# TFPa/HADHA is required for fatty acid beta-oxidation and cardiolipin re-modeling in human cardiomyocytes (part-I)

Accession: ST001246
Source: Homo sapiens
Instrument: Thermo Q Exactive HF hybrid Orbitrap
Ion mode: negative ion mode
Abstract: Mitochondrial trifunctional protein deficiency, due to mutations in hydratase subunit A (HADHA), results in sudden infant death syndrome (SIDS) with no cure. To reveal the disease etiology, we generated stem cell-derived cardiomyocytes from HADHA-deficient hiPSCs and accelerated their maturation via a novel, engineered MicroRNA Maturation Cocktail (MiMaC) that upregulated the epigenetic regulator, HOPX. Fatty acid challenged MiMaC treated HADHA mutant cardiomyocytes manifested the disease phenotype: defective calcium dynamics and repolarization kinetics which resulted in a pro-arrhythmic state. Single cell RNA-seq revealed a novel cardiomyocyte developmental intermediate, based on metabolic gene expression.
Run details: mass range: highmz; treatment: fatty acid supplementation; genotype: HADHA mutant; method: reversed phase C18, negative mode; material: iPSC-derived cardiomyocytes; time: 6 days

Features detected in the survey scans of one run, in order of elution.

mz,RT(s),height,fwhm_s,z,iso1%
1628.8935,485,2.1e4,2,-,-
1441.4235,485,8.6e4,3,-,-
1427.9643,485,8.2e4,4,-,-
1429.9623,485,2.5e4,3,-,-
1490.8798,485,2.3e4,2,-,-
1496.8723,485,2.2e4,2,-,-
1587.8912,485,8.5e4,4,-,-
1624.9099,485,3.9e4,1,-,-
1683.9214,485,3.3e4,3,-,-
1489.7997,485,2.8e4,3,-,-
1670.9088,485,2.8e4,1,-,-
1561.9380,485,3.0e4,4,-,-
1543.8846,485,2.8e4,2,-,-
1359.5680,485,2.2e4,2,-,-
1279.9968,485,2.0e4,2,-,-
1611.9129,486,5.0e4,2,-,-
1510.9350,486,4.5e4,2,-,-
1620.9319,486,7.7e4,3,-,-
1567.9133,486,6.4e4,2,-,-
1420.9304,487,1.2e5,1,-,-
1556.9324,487,1.1e5,2,-,-
1531.9152,487,1.0e5,2,-,-
1613.9272,487,1.0e5,1,-,-
1534.9415,487,8.2e4,1,-,-
1488.9251,487,9.9e4,4,-,-
1517.7176,487,9.8e4,2,-,-
1469.4412,488,1.1e5,2,-,-
1524.9918,488,1.1e5,4,-,-
1477.9357,489,8.6e4,2,-,-
1564.8976,489,9.1e4,3,-,-
1523.9993,489,1.2e5,4,-,-
1550.8931,490,1.2e5,5,-,-
1459.4492,490,1.2e5,3,2,101
1563.8977,490,8.8e4,3,-,-
1391.8969,490,8.2e4,2,-,-
1565.8926,490,6.5e4,4,-,-
1526.0052,491,6.0e4,2,-,-
1567.9206,491,1.0e5,4,-,-
1470.4584,491,9.8e4,4,-,-
1451.1867,491,8.2e4,2,-,-
1404.9191,491,7.2e4,2,-,-
1595.9778,491,8.4e4,4,1,114
1419.9244,491,7.9e4,2,-,-
1509.9355,492,9.4e4,3,-,-
1610.9093,492,8.5e4,2,-,-
1613.9229,492,1.1e5,3,1,89
1494.9373,492,7.6e4,3,-,-
1568.9315,492,7.2e4,4,-,-
1488.9261,492,5.9e4,1,-,-
1522.8792,492,5.3e4,4,-,-
1702.9451,492,4.6e4,2,-,-
1609.9076,492,1.1e5,3,-,-
1611.9053,492,6.1e4,3,-,-
1650.9168,492,4.7e4,3,1,63
1587.8657,492,4.1e4,2,-,-
1586.8599,492,2.5e4,2,-,-
1695.9036,493,3.1e4,2,1,93
1638.9321,493,3.4e4,2,-,-
1417.9140,493,3.3e4,1,-,-
1585.8593,493,2.4e4,2,-,-
1431.9346,494,8.5e4,5,-,-
1480.4475,494,7.3e4,2,2,94
1659.9680,494,8.9e4,1,-,-
1718.9210,494,2.7e4,2,-,-
1603.9356,494,3.4e4,1,-,-
1654.9573,494,1.2e5,4,-,-
1599.9502,494,1.1e5,5,1,87
1575.9136,494,7.9e4,6,1,56
1640.9271,494,7.3e4,4,1,64
1647.9597,494,7.1e4,3,1,45
1493.4517,494,6.6e4,3,1,67
1345.9178,494,6.2e4,4,-,-
1589.9141,494,5.7e4,1,1,62
1535.9550,494,5.3e4,4,1,85
1631.9130,494,4.9e4,4,1,71
1412.9590,494,4.9e4,3,-,-
1566.9571,494,3.5e4,4,-,-
1678.9257,494,3.5e4,3,-,-
1497.1877,494,3.3e4,4,-,-
1744.9252,494,3.2e4,2,-,-
1721.9237,494,3.2e4,4,-,-
1658.9257,494,3.1e4,2,-,-
1347.9213,494,2.1e4,3,-,-
1687.8841,494,2.0e4,2,-,-
1473.7592,495,1.1e5,4,-,-
1636.9292,495,1.1e5,4,1,89
1593.9322,495,8.3e4,3,-,-
1621.9961,495,7.2e4,1,-,-
1612.8811,495,6.5e4,8,1,94
1675.9415,495,5.1e4,4,-,-
1656.9521,495,4.6e4,3,-,-
1585.9412,495,3.9e4,2,1,52
1679.9577,495,3.7e4,4,-,-
1729.9584,495,3.3e4,1,-,-
1741.9589,495,3.2e4,3,-,-
1736.9512,495,3.2e4,4,-,-
1693.9064,495,3.1e4,1,1,77
1514.9391,495,3.0e4,3,-,-
1496.4632,495,2.8e4,1,-,-
1668.9229,495,2.5e4,2,-,-
1565.9583,495,9.1e4,5,-,-
1576.9102,495,5.5e4,4,-,-
1602.9384,495,3.8e4,5,-,-
1715.9415,495,2.8e4,4,-,-
1639.9208,495,8.5e4,4,-,-
1713.9302,495,3.5e4,2,-,-
1541.9414,495,3.1e4,1,-,-
1595.8953,495,3.1e4,2,-,-
1655.9570,495,6.8e4,5,-,-
1547.9100,495,5.6e4,2,-,-
1611.8787,495,5.2e4,4,-,-
1720.9085,495,2.5e4,2,-,-
1617.9140,495,2.3e4,3,-,-
1653.9531,496,1.2e5,4,-,-
1645.9531,496,1.1e5,4,1,94
1474.7633,496,1.0e5,4,-,-
1662.9462,496,7.0e4,5,1,70
1513.9390,496,6.7e4,4,-,-
1622.9931,496,4.3e4,4,-,-
1346.9205,496,3.8e4,3,-,-
1630.9114,496,3.5e4,3,-,-
1727.9572,496,3.3e4,3,1,104
1722.9262,496,3.1e4,5,1,49
1474.3310,496,3.0e4,1,-,-
1666.9256,496,2.7e4,2,1,90
1717.9211,496,2.7e4,3,-,-
1540.9530,496,5.5e4,5,-,-
1676.9371,496,5.1e4,4,1,89
1657.9186,496,4.9e4,4,-,-
1697.8908,496,2.8e4,2,-,-
1745.9358,496,2.2e4,1,-,-
1734.8993,496,2.1e4,1,-,-
1681.9509,496,3.6e4,2,-,-
1623.9997,496,2.4e4,3,-,-
1758.9354,496,2.3e4,2,-,-
1730.9372,496,1.6e4,2,-,-
1596.8950,497,3.7e4,4,1,113
1739.9219,497,2.0e4,2,-,-
1764.9494,497,1.8e4,1,-,-
1712.9177,497,1.7e4,2,-,-
1473.3695,497,8.9e4,3,1,65
1594.9411,497,6.0e4,5,-,-
1601.9554,497,5.0e4,6,-,-
1668.9403,497,3.0e4,1,1,60
1735.9461,497,2.7e4,1,-,-
1742.9707,497,2.4e4,2,-,-
1638.9086,497,6.9e4,7,-,-
1664.9442,497,3.0e4,7,-,-
1379.9893,497,2.6e4,14,-,-
1696.8674,497,2.3e4,2,-,-
1526.9325,497,2.3e4,3,-,-
1733.9004,497,2.0e4,2,-,-
1501.1562,497,1.5e4,1,-,-
1682.9565,497,3.1e4,2,1,87
1718.9233,497,2.3e4,4,-,-
1691.9064,497,1.7e4,1,-,-
1705.9021,497,1.7e4,2,-,-
1466.3349,497,2.4e4,3,1,68
1472.3642,497,1.2e5,4,-,-
1469.3668,497,9.1e4,3,-,-
1464.3346,497,8.0e4,4,-,-
1374.9420,497,3.5e4,6,1,43
1516.9075,497,3.0e4,4,-,-
1542.9291,497,2.9e4,4,1,69
1475.3415,497,2.7e4,3,-,-
1525.9259,497,2.0e4,2,-,-
1486.9226,497,1.6e4,1,-,-
1686.9150,497,1.6e4,1,-,-
1757.9367,497,1.5e4,1,-,-
1760.9122,497,1.5e4,2,-,-
1624.9179,498,2.0e4,1,-,-
1475.3696,498,2.4e4,4,-,-
1459.3363,498,7.4e4,4,1,144
1486.3550,498,1.1e5,4,1,128
1491.3521,498,7.5e4,3,1,41
1465.3332,498,5.5e4,3,-,-
1455.9717,498,2.5e4,4,-,-
1603.9573,498,2.3e4,1,-,-
1448.1777,498,1.8e4,2,-,-
1765.9250,498,1.6e4,2,-,-
1393.9142,498,7.9e4,6,-,-
1624.9300,498,1.6e4,2,-,-
1515.9089,499,2.9e4,5,-,-
1294.8696,499,4.9e4,6,-,-
1394.9176,500,6.7e4,6,-,-
1609.9095,500,1.9e4,2,-,-
1585.9750,501,2.1e4,1,-,-
1269.8560,501,2.9e4,5,-,-
1607.9641,501,5.8e4,5,-,-
1479.8889,501,4.0e4,5,1,60
1295.8723,502,4.0e4,6,1,41
1544.9644,502,3.8e4,3,1,115
1590.9702,502,2.5e4,2,-,-
1601.9258,502,2.5e4,2,-,-
1441.9125,502,3.8e4,5,-,-
1504.0115,502,9.6e4,6,-,-
1606.9602,502,7.6e4,6,-,-
1477.8897,502,6.6e4,5,1,93
1583.9439,502,5.8e4,5,1,90
1268.8539,502,3.9e4,6,-,-
1569.9236,502,3.1e4,4,-,-
1608.9632,502,3.0e4,5,-,-
1680.9709,502,2.9e4,3,-,-
1686.9887,502,2.5e4,3,1,59
1667.9425,502,2.0e4,3,-,-
1671.9674,502,1.8e4,2,-,-
1735.9483,502,1.8e4,3,-,-
1591.8936,502,1.6e4,2,-,-
1716.9386,502,1.5e4,1,-,-
1642.9232,502,1.7e4,3,-,-
1693.9009,502,1.6e4,2,-,-
1695.9059,503,1.7e4,2,-,-
1463.9951,503,8.7e4,5,-,-
1611.9645,503,3.2e4,1,-,-
1664.9220,503,3.0e4,4,1,108
1685.9688,503,2.6e4,2,-,-
1402.9647,503,2.4e4,4,-,-
1681.9521,503,2.1e4,2,-,-
1564.9605,503,5.4e4,4,-,-
1625.9521,503,3.2e4,3,-,-
1482.9221,503,2.8e4,5,-,-
1594.9440,503,2.2e4,2,-,-
1623.9132,503,2.2e4,3,-,-
1676.9460,503,2.0e4,1,-,-
1643.8887,503,1.7e4,2,-,-
1566.9647,503,1.7e4,2,-,-
1320.8848,503,1.6e4,5,-,-
1483.9603,504,6.4e4,5,1,106
1635.9273,504,4.5e4,3,-,-
1679.9688,504,4.0e4,4,-,-
1598.9718,504,3.7e4,4,-,-
1442.9207,504,3.5e4,7,-,-
1468.4484,504,2.8e4,2,-,-
1667.9185,504,2.8e4,4,-,-
1560.9559,504,2.8e4,5,-,-
1505.0130,504,2.6e4,4,-,-
1713.9223,504,2.2e4,2,-,-
1571.9582,504,9.4e4,5,1,94
1603.9576,504,8.9e4,2,-,-
1587.9060,504,5.4e4,4,-,-
1335.3442,504,5.1e4,3,1,116
1590.9124,504,4.2e4,3,-,-
1627.9323,504,3.5e4,3,1,87
1546.8840,504,3.5e4,4,1,60
1474.2011,504,3.4e4,2,1,95
1339.3420,504,3.2e4,3,-,-
1352.3560,504,3.0e4,3,-,-
1464.9932,504,2.5e4,3,-,-
1707.9216,504,2.3e4,2,-,-
1354.3558,504,1.7e4,1,-,-
1561.8621,504,3.8e4,4,1,109
1672.9253,504,2.9e4,3,-,-
1640.9277,504,2.3e4,2,-,-
1715.9326,504,2.0e4,1,-,-
1507.9094,504,6.5e4,4,-,-
1622.9086,504,1.6e4,1,-,-
1607.9430,505,3.7e4,1,-,-
1662.9307,505,2.9e4,1,-,-
1423.7583,505,1.2e5,5,-,-
1337.3435,505,8.1e4,3,1,81
1585.9009,505,7.9e4,3,1,97
1612.9306,505,6.6e4,6,-,-
1543.9251,505,5.1e4,3,1,97
1425.7646,505,5.0e4,4,-,-
1485.9562,505,4.4e4,4,-,-
1591.9141,505,4.2e4,2,-,-
1443.4385,505,3.9e4,1,1,54
1639.9304,505,3.8e4,5,-,-
1671.9192,505,3.4e4,3,-,-
1694.9179,505,3.2e4,4,1,74
1426.1374,505,3.1e4,3,-,-
1691.9595,505,3.0e4,1,1,74
1668.9193,505,3.0e4,2,1,104
1349.3569,505,2.7e4,3,1,131
1340.3429,505,2.2e4,3,-,-
1222.9124,505,2.1e4,2,-,-
1714.9332,505,1.9e4,3,-,-
1424.1736,505,1.2e5,4,1,65
1595.9367,505,1.1e5,3,1,81
1603.9387,505,1.1e5,2,1,96
1625.9204,505,5.6e4,2,1,66
1525.8990,505,4.7e4,5,-,-
1614.9034,505,3.9e4,3,-,-
1677.9381,505,3.5e4,4,1,130
1563.8573,505,3.3e4,3,-,-
1618.9224,505,3.0e4,1,-,-
1664.9234,505,2.6e4,1,-,-
1605.9628,505,6.0e4,7,-,-
1461.9053,505,4.4e4,1,-,-
1478.9946,506,5.8e4,5,-,-
1588.8832,506,5.4e4,4,1,134
1659.9565,506,3.9e4,2,-,-
1631.9431,506,4.1e4,2,1,96
1612.9175,506,7.7e4,2,1,73
1608.9321,506,4.5e4,3,-,-
1652.9345,506,3.6e4,2,-,-
1490.9438,507,5.2e4,3,-,-
1654.9582,507,4.0e4,6,-,-
1617.9184,507,3.5e4,4,-,-
1456.4523,507,9.9e4,2,2,94
1703.9475,507,4.3e4,4,-,-
1576.9462,507,7.0e4,3,-,-
1489.9339,508,1.1e5,5,-,-
1456.9952,508,1.0e5,6,-,-
1623.9534,508,9.9e4,3,-,-
1616.9322,508,8.8e4,5,-,-
1511.9494,508,8.6e4,5,1,74
1451.3203,508,8.2e4,2,2,181
1559.9580,508,7.0e4,6,-,-
1524.9066,508,6.9e4,3,-,-
1572.8928,508,6.2e4,1,-,-
1598.9973,508,6.5e4,4,-,-
1565.9230,508,7.1e4,3,-,-
1472.4648,508,8.3e4,2,-,-
1478.4359,508,7.5e4,3,-,-
1526.9057,508,6.2e4,3,-,-
1533.9583,509,8.5e4,2,-,-
1461.4692,509,9.0e4,3,1,36
1384.8477,509,6.3e4,2,-,-
1449.6453,510,8.9e4,5,-,-
1542.9639,510,6.8e4,3,-,-
1520.8945,510,5.8e4,1,-,-
1525.8988,510,2.1e4,2,-,-
1765.2390,510,4.8e4,5,-,-
1406.9168,511,5.3e4,2,1,129
1496.9647,511,1.0e5,1,-,-
1567.9349,511,7.1e4,2,-,-
1519.8640,511,5.4e4,3,-,-
1576.9482,511,1.2e5,6,-,-
1465.2765,511,8.7e4,2,-,-
1466.2982,511,7.4e4,2,-,-
1552.9187,512,1.0e5,7,-,-
1597.9878,512,8.9e4,3,-,-
1434.9388,512,8.5e4,2,-,-
1522.9800,512,8.4e4,5,-,-
1651.9300,512,5.9e4,3,1,102
1435.9644,512,5.8e4,3,-,-
1637.9511,512,1.2e5,7,-,-
1569.9400,512,1.1e5,4,1,86
1611.9208,512,1.0e5,3,-,-
1615.9383,512,1.0e5,2,1,82
1565.9438,512,9.1e4,2,-,-
1511.9542,512,8.5e4,2,1,100
1413.9697,512,8.1e4,4,-,-
1571.8997,512,6.8e4,1,1,81
1703.9501,512,6.4e4,2,-,-
1523.8961,512,6.1e4,3,-,-
1634.9411,512,5.9e4,2,-,-
1697.9267,512,5.7e4,3,-,-
1587.8752,512,4.8e4,2,-,-
1525.8991,512,4.8e4,1,-,-
1605.8993,512,3.9e4,2,1,158
1481.9721,512,3.5e4,3,2,231
1482.9610,513,9.0e4,3,1,30
1577.9364,513,8.8e4,7,-,-
1613.9245,513,8.2e4,3,-,-
1658.9506,513,4.2e4,6,-,-
1712.9599,513,3.5e4,2,-,-
1607.9138,513,3.1e4,2,-,-
1483.4591,513,4.3e4,3,-,-
1614.9013,513,7.2e4,7,-,-
1588.8817,513,3.6e4,1,1,104
1414.9790,513,2.6e4,3,-,-
1591.9006,514,2.8e4,2,-,-
1442.1882,514,1.8e4,1,-,-
1645.9405,514,1.9e4,2,-,-
1693.9333,514,1.8e4,1,-,-
1482.0044,514,5.7e4,5,-,-
1568.9678,514,2.6e4,1,-,-
1719.9297,514,2.3e4,2,-,-
1741.9361,514,2.3e4,2,-,-
1607.9392,514,2.0e4,2,-,-
1594.9425,514,1.9e4,5,-,-
1436.9661,514,1.6e4,4,-,-
1433.9453,514,5.1e4,3,-,-
1654.9237,514,3.4e4,1,-,-
1538.9667,514,3.1e4,3,-,-
1680.9527,514,2.9e4,1,-,-
1619.9350,514,2.4e4,5,-,-
1700.8950,514,2.3e4,1,-,-
1585.9654,514,4.8e4,15,-,-
1716.9416,515,1.9e4,6,1,139
1638.9451,515,1.1e5,6,1,66
1475.7761,515,1.0e5,6,1,96
1655.9694,515,9.5e4,6,1,83
1431.9691,515,9.3e4,5,1,84
1647.9685,515,9.2e4,5,1,84
1513.9478,515,9.2e4,6,1,84
1601.9641,515,8.5e4,5,1,105
1595.9483,515,5.5e4,4,-,-
1578.9347,515,5.2e4,7,-,-
1434.9614,515,5.0e4,3,-,-
1604.9439,515,4.4e4,3,-,-
1677.9575,515,4.3e4,5,1,114
1665.9658,515,4.0e4,6,-,-
1743.9838,515,3.5e4,3,1,70
1659.9479,515,3.4e4,6,1,118
1634.9387,515,3.4e4,4,-,-
1475.7141,515,3.3e4,5,2,244
1495.4741,515,3.1e4,2,1,86
